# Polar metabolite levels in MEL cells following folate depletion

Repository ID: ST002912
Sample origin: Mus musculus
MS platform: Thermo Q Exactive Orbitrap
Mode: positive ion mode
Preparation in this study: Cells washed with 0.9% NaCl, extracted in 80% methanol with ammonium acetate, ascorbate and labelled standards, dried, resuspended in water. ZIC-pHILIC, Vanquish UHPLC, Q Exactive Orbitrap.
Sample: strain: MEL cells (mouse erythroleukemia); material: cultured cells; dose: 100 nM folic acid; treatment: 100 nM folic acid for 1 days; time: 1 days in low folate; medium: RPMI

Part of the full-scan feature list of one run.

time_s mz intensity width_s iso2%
7 74.096 1.5e7 7 -
11 74.096 1.2e7 12 -
22 74.096 9.4e6 9 -
34 74.096 8.7e6 10 -
37 130.159 3.7e6 22 -
38 74.096 7.2e6 7 -
44 130.159 3.7e6 10 -
51 74.096 6.1e6 21 -
63 74.096 4.7e6 6 -
71 74.096 4.3e6 6 -
74 74.096 4.3e6 12 -
81 74.096 4.1e6 22 -
89 74.096 3.7e6 6 -
95 838.557 3.6e6 7 -
95 385.273 2.9e6 6 -
95 339.289 2.9e6 6 2
95 884.542 2.1e6 6 -
95 577.518 1.6e6 7 -
95 812.544 1.1e6 6 -
95 762.528 1.0e6 7 -
96 902.393 2.6e6 7 -
96 930.424 2.6e6 7 -
96 836.542 1.9e6 7 -
96 84.284 1.8e6 16 -
96 885.366 1.8e6 7 -
96 810.528 1.7e6 9 -
96 84.283 1.6e6 6 -
96 902.574 1.6e6 7 -
96 904.589 1.4e6 10 -
96 784.511 1.3e6 7 -
96 87.398 1.2e6 6 -
96 808.511 9.4e5 6 -
96 734.497 9.3e5 9 34
96 625.518 9.3e5 7 -
96 627.533 9.2e5 7 -
96 760.510 9.0e5 9 -
97 834.598 9.8e6 11 23
97 766.536 5.7e6 14 -
97 794.603 5.2e6 11 -
97 87.399 3.5e6 6 -
97 790.535 2.4e6 10 -
97 750.539 1.6e6 17 -
97 742.536 1.5e6 17 -
97 818.604 1.5e6 10 -
97 856.583 1.2e6 10 -
97 854.568 1.1e6 9 -
97 860.614 9.8e5 9 -
97 858.598 9.5e5 9 -
97 880.585 9.1e5 11 -
97 464.373 8.4e5 6 -
98 436.342 8.8e6 10 5
98 419.315 1.0e6 10 -
98 536.165 1.0e6 7 -
99 808.583 1.9e7 13 -
99 782.568 1.5e7 14 -
99 806.568 1.4e7 11 -
99 391.284 1.2e7 10 -
99 832.584 1.1e7 10 -
99 746.568 1.1e7 17 16
99 810.598 9.8e6 13 -
99 780.552 8.2e6 13 -
99 764.519 3.5e6 11 -
99 792.589 3.0e6 13 -
99 804.553 3.0e6 11 -
99 716.558 2.7e6 17 -
99 830.568 2.3e6 10 -
99 149.023 1.8e6 17 -
99 820.619 1.7e6 13 -
99 738.505 1.7e6 13 -
99 728.521 1.6e6 16 -
99 792.551 1.4e6 13 -
99 82.955 1.3e6 6 -
99 794.566 9.0e5 11 -
99 610.183 8.9e5 9 -
99 89.842 8.1e5 7 -
100 758.568 1.0e8 16 -
100 784.583 2.9e7 14 -
100 730.537 2.6e7 13 -
100 744.589 1.9e7 17 -
100 756.552 1.2e7 14 -
100 772.583 9.3e6 16 -
100 770.604 7.8e6 17 -
100 744.553 5.4e6 16 -
100 81.394 5.3e6 7 -
100 84.285 4.7e6 11 -
100 740.522 4.4e6 14 -
100 812.613 3.7e6 14 -
100 742.574 2.9e6 16 -
100 754.536 2.9e6 16 -
100 796.619 2.5e6 14 28
100 778.537 2.4e6 10 -
100 84.396 2.0e6 13 -
100 766.572 2.0e6 14 -
100 87.511 1.7e6 16 -
100 800.615 1.7e6 16 -
100 716.521 1.5e6 17 -
100 81.393 1.4e6 11 -
100 724.526 1.2e6 14 -
100 837.616 1.2e6 11 -
100 87.175 1.2e6 10 -
100 81.170 1.1e6 13 -
100 752.520 9.2e5 14 -
100 82.731 8.0e5 9 -
102 760.583 1.3e8 17 12
102 732.553 1.1e8 17 13
102 786.599 8.8e7 17 16
102 746.605 3.4e7 20 12
102 704.521 2.4e7 14 -
102 718.573 2.3e7 17 15
102 706.537 1.4e7 16 10
102 772.620 1.3e7 19 27
102 678.505 7.0e6 16 11
102 84.509 5.8e6 16 -
102 768.588 5.2e6 14 -
102 718.537 5.1e6 17 -
102 87.399 3.9e6 11 -
102 814.630 3.4e6 19 -
102 692.557 3.3e6 17 -
102 776.579 3.3e6 13 -
102 774.596 2.9e6 17 -
102 84.620 2.6e6 16 -
102 81.506 2.5e6 13 -
102 702.506 2.2e6 13 -
102 770.567 2.0e6 16 -
102 676.490 1.8e6 13 -
102 690.541 1.7e6 19 -
102 748.546 1.4e6 11 -
102 692.521 1.3e6 13 -
102 769.554 1.2e6 17 -
102 774.561 1.1e6 11 -
102 690.505 1.0e6 17 -
102 802.593 1.0e6 11 -
102 701.557 9.0e5 20 -
103 399.250 7.8e7 10 3
103 444.308 2.7e7 11 4
103 703.573 3.2e6 21 -
103 472.339 3.1e6 13 -
103 458.287 1.4e6 10 -
103 413.229 1.1e6 10 -
103 434.383 1.0e6 15 -
105 775.602 1.2e6 19 -
105 440.358 9.1e5 10 -
105 355.224 9.0e5 13 -
106 393.285 3.3e7 11 3
106 421.317 1.8e7 13 3
106 376.259 6.4e6 13 5
106 436.399 4.6e6 17 -
106 449.348 4.3e6 13 4
106 408.368 3.6e6 16 -
106 391.341 1.5e6 17 -
106 811.665 1.4e6 26 -
106 813.683 1.1e6 71 -
106 462.415 9.8e5 17 -
106 396.331 9.8e5 10 -
108 313.143 1.5e6 14 -
108 421.241 1.3e6 11 -
108 357.167 8.4e5 8 -
109 391.229 5.4e6 10 3
109 359.203 5.1e6 11 -
109 82.955 1.0e6 6 -
109 388.245 9.9e5 9 -
109 360.180 9.4e5 12 -
109 585.270 9.0e5 11 -
109 304.175 7.9e5 9 -
109 327.007 7.8e5 7 -
110 522.355 1.1e7 18 -
110 299.161 1.1e7 7 2
110 344.219 5.4e6 8 -
110 343.187 2.9e6 9 13
110 358.200 2.2e6 13 -
110 732.588 1.7e6 14 -
110 380.337 1.2e6 14 -
110 510.392 1.2e6 18 -
110 402.224 1.1e6 7 -
110 228.149 9.4e5 10 -
110 704.578 9.2e5 29 -
110 601.334 8.8e5 16 -
110 329.005 7.9e5 7 -
112 480.308 8.8e5 16 -
113 524.371 5.8e6 19 7
113 84.507 1.3e6 23 -
115 74.096 6.5e6 6 -
115 523.359 3.1e6 16 -
115 115.123 2.2e6 182 -
115 88.076 1.9e6 6 -
115 508.376 2.2e6 19 -
116 496.339 2.1e7 17 4
116 494.324 3.7e6 16 -
116 264.180 9.3e5 7 -
117 482.360 5.8e6 18 4
117 217.107 1.6e6 9 -
117 113.060 1.0e6 9 -
117 288.289 9.0e5 21 -
117 219.122 8.8e5 7 -
117 236.149 8.1e5 9 -
118 272.131 2.0e6 7 6
118 251.185 9.2e5 8 -
119 275.269 3.1e6 10 -
119 520.337 1.0e6 16 -
119 163.133 8.3e5 9 -
